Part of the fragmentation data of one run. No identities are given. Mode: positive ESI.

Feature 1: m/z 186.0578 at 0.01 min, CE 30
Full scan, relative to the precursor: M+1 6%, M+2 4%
over 60%: 186.058
5 to 25%: 106.065
up to 5%: 93.057, 168.048

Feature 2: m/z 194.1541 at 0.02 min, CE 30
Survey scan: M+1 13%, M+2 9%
over 60%: 194.154
5 to 25%: 135.044
up to 5%: 98.060, 104.070

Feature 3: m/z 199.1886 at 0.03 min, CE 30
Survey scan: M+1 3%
over 60%: 199.189
up to 5%: 74.096, 80.948

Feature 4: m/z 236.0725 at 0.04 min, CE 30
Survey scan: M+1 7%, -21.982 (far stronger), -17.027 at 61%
over 60%: 104.071, 219.048
5 to 25%: 133.104, 135.084, 141.000, 171.120, 236.071

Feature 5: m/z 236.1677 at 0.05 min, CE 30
over 60%: 104.071
25 to 60%: 219.048, 236.168
5 to 25%: 133.104, 135.084, 141.001, 171.120, 215.783
up to 5%: 105.073

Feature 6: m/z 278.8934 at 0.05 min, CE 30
over 60%: 149.023
5 to 25%: 80.948

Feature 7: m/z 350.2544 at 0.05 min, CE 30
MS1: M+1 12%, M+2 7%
over 60%: 171.120
25 to 60%: 133.104, 350.255
5 to 25%: 105.073, 135.084, 143.089, 218.158, 219.279
up to 5%: 90.976, 109.032

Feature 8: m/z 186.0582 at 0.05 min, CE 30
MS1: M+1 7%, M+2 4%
over 60%: 186.058
5 to 25%: 106.065
up to 5%: 93.057, 168.048

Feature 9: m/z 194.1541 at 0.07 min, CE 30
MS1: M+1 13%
over 60%: 194.154
5 to 25%: 135.044
up to 5%: 98.060, 104.071

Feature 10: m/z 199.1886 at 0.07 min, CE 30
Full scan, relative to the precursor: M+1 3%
over 60%: 199.189
up to 5%: 74.096, 80.948

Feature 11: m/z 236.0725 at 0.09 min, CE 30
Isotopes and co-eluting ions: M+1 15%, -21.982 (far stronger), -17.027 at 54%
over 60%: 104.071
25 to 60%: 171.120, 219.048
5 to 25%: 133.105, 135.084, 141.001, 236.073

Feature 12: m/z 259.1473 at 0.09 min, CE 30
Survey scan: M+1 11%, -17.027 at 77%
over 60%: 80.948
25 to 60%: 216.876
5 to 25%: 164.930, 208.949, 259.149

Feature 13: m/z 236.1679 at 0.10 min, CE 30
over 60%: 104.071, 219.048
25 to 60%: 236.168
5 to 25%: 133.104, 135.084, 141.001, 171.120
up to 5%: 95.049, 159.084

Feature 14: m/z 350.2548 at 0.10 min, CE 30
over 60%: 171.120
25 to 60%: 133.105, 350.255
5 to 25%: 105.073, 135.084, 143.089, 218.157
up to 5%: 80.948

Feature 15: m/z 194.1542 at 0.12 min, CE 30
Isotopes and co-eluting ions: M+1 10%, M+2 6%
over 60%: 194.154
up to 5%: 98.060, 104.071, 135.044

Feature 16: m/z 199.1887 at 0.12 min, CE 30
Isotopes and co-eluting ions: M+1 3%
over 60%: 199.189
up to 5%: 74.097, 80.948

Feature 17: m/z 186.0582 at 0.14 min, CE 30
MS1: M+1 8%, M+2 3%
over 60%: 186.058
5 to 25%: 106.065
up to 5%: 93.057, 168.048

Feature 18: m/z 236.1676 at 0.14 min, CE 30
over 60%: 104.071, 219.048
25 to 60%: 236.168
5 to 25%: 133.105, 141.001, 171.120
up to 5%: 95.049, 135.084

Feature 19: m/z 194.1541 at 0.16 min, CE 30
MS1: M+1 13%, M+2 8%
over 60%: 194.154
up to 5%: 98.060, 104.071, 135.044

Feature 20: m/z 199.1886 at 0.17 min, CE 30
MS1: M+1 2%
over 60%: 199.189
up to 5%: 74.097, 100.076

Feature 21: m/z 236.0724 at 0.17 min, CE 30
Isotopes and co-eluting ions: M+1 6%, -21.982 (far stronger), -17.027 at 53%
over 60%: 104.071
25 to 60%: 219.048
5 to 25%: 133.104, 141.001, 171.120, 215.759, 236.071

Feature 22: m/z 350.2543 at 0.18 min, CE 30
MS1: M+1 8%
over 60%: 171.120
25 to 60%: 133.104, 350.255
5 to 25%: 105.073, 135.083, 143.089, 218.158

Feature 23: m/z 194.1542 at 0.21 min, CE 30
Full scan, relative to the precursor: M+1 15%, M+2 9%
over 60%: 194.154
up to 5%: 98.060, 104.071, 135.044

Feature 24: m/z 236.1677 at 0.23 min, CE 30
over 60%: 104.071
25 to 60%: 219.048, 236.168
5 to 25%: 133.104, 141.001, 171.120

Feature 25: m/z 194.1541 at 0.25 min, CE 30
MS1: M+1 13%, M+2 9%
over 60%: 194.154
up to 5%: 98.060, 104.071, 135.044

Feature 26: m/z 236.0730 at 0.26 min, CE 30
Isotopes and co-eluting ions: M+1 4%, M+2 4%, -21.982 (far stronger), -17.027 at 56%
over 60%: 104.071
25 to 60%: 219.048
5 to 25%: 133.104, 135.083, 141.002, 171.120, 217.977, 236.072

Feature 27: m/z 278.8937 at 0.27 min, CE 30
over 60%: 149.024
5 to 25%: 80.948

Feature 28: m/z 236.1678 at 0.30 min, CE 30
over 60%: 104.071
25 to 60%: 219.048, 236.168
5 to 25%: 133.105, 135.084, 141.001, 171.120
up to 5%: 90.977

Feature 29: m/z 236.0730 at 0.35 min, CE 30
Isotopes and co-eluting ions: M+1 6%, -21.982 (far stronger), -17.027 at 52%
over 60%: 104.071
25 to 60%: 219.048
5 to 25%: 133.105, 141.000, 171.120, 217.970, 236.072

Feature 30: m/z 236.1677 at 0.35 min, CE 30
over 60%: 104.071, 219.048
25 to 60%: 236.168
5 to 25%: 133.105, 135.084, 141.001, 171.121

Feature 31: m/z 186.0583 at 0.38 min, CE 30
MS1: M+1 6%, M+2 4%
over 60%: 186.058
5 to 25%: 106.065
up to 5%: 93.057, 168.048

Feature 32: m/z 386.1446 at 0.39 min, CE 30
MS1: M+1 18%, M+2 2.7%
over 60%: 224.068
5 to 25%: 75.550, 91.621, 156.054, 156.663, 159.400, 161.729, 178.324, 207.065, 219.305

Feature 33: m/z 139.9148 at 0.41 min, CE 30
over 60%: 73.854, 75.982, 77.952, 94.589

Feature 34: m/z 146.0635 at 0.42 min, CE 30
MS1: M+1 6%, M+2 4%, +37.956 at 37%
over 60%: 146.062
25 to 60%: 82.065, 98.060, 101.042
5 to 25%: 87.027, 129.037

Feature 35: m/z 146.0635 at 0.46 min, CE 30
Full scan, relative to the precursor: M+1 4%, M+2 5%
over 60%: 146.060
up to 5%: 82.065, 87.867, 98.061, 100.139, 101.042, 128.049, 129.036

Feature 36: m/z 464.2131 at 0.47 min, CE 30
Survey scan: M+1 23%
over 60%: 239.092
25 to 60%: 219.278
5 to 25%: 77.471, 80.418, 84.785, 101.713, 134.426, 388.536

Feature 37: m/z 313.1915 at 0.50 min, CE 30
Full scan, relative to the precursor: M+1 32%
over 60%: 313.191
5 to 25%: 201.103, 229.098, 255.113, 257.129, 270.136, 281.129, 298.168
up to 5%: 84.960, 186.092, 214.087, 215.095, 216.102, 216.951, 234.962

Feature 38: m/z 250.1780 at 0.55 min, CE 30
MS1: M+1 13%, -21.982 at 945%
over 60%: 250.178

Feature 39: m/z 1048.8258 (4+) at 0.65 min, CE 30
over 60%: 70.065, 72.081, 86.097, 120.081, 183.150, 211.144, 360.123, 866.372
25 to 60%: 169.098, 270.182, 310.212, 342.112, 367.234, 867.372, 928.876, 929.204, 1030.085, 1103.118, 1103.620, 1237.702, 1238.204, 1392.816

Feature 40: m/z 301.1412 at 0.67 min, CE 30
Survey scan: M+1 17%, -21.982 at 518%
over 60%: 301.144
up to 5%: 240.232, 240.929, 256.225

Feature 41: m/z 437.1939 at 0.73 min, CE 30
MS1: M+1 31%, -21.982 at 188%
over 60%: 437.194
up to 5%: 303.120

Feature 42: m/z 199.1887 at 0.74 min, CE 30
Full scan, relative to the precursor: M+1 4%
over 60%: 199.189
up to 5%: 74.097, 84.960, 100.076

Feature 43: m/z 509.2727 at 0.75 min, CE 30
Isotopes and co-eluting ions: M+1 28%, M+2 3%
over 60%: 509.273

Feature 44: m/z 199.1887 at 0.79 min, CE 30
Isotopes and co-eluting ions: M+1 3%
over 60%: 199.189
up to 5%: 74.097, 84.960, 100.076

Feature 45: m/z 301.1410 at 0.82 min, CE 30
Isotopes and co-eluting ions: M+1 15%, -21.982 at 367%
over 60%: 301.144
up to 5%: 106.065, 107.085, 135.080, 161.096, 173.133, 219.273, 269.127, 283.137

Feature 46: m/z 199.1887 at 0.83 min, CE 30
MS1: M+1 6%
over 60%: 199.189
up to 5%: 74.096, 84.960, 100.076

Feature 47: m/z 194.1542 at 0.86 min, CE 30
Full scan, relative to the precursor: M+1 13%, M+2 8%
over 60%: 194.154
5 to 25%: 135.044
up to 5%: 98.060, 104.071

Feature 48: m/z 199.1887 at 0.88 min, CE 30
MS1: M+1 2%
over 60%: 199.189
up to 5%: 74.097, 84.960

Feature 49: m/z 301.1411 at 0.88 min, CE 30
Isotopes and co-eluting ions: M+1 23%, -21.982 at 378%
over 60%: 301.143
up to 5%: 80.948, 106.065, 173.132, 219.266

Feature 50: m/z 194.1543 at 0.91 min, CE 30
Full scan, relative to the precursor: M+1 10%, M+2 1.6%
over 60%: 194.154
up to 5%: 98.060, 104.071, 135.044

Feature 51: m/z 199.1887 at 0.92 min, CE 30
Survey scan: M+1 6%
over 60%: 199.189
up to 5%: 74.096, 84.960

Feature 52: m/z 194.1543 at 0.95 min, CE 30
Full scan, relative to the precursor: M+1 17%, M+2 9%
over 60%: 194.154
up to 5%: 98.060, 104.071, 135.044

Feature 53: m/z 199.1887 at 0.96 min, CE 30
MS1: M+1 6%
over 60%: 199.189
up to 5%: 74.096, 84.960, 100.075

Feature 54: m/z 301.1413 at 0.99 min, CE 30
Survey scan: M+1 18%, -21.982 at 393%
over 60%: 301.143
up to 5%: 91.910, 100.010, 106.065, 107.068, 190.193, 219.276

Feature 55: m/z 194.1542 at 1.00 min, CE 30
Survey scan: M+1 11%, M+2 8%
over 60%: 194.154
up to 5%: 98.060, 104.070, 135.044

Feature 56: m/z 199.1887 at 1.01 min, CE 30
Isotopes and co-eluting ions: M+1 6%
over 60%: 199.189
up to 5%: 74.097, 84.960

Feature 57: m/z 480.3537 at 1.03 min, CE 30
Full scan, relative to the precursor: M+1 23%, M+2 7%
over 60%: 219.290
25 to 60%: 79.394, 133.146, 383.723
5 to 25%: 75.617, 115.907

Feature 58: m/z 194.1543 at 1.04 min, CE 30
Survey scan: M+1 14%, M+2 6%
over 60%: 194.154
up to 5%: 98.060, 104.071, 135.044

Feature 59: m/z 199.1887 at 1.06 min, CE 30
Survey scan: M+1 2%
over 60%: 199.189
up to 5%: 74.097, 84.089, 84.960

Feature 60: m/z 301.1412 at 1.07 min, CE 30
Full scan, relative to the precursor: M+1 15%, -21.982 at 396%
over 60%: 301.143
5 to 25%: 214.108
up to 5%: 79.943, 80.948, 82.945, 106.065, 187.112, 283.206, 283.278

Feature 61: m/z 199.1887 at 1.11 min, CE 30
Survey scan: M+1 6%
over 60%: 199.189
up to 5%: 74.097, 84.960

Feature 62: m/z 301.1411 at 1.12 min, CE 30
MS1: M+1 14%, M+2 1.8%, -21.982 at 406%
over 60%: 301.143
up to 5%: 106.065, 147.867, 219.268

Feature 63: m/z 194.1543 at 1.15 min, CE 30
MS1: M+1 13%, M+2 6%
over 60%: 194.154
up to 5%: 98.060, 104.070, 135.044

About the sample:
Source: Arabidopsis thaliana
MS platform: Thermo Q Exactive HF hybrid Orbitrap
Method: lipidomics, CSH C18, positive mode
Material: plant tissue
Title: Arabidopsis Nit1 knockout metabolomics
Accession: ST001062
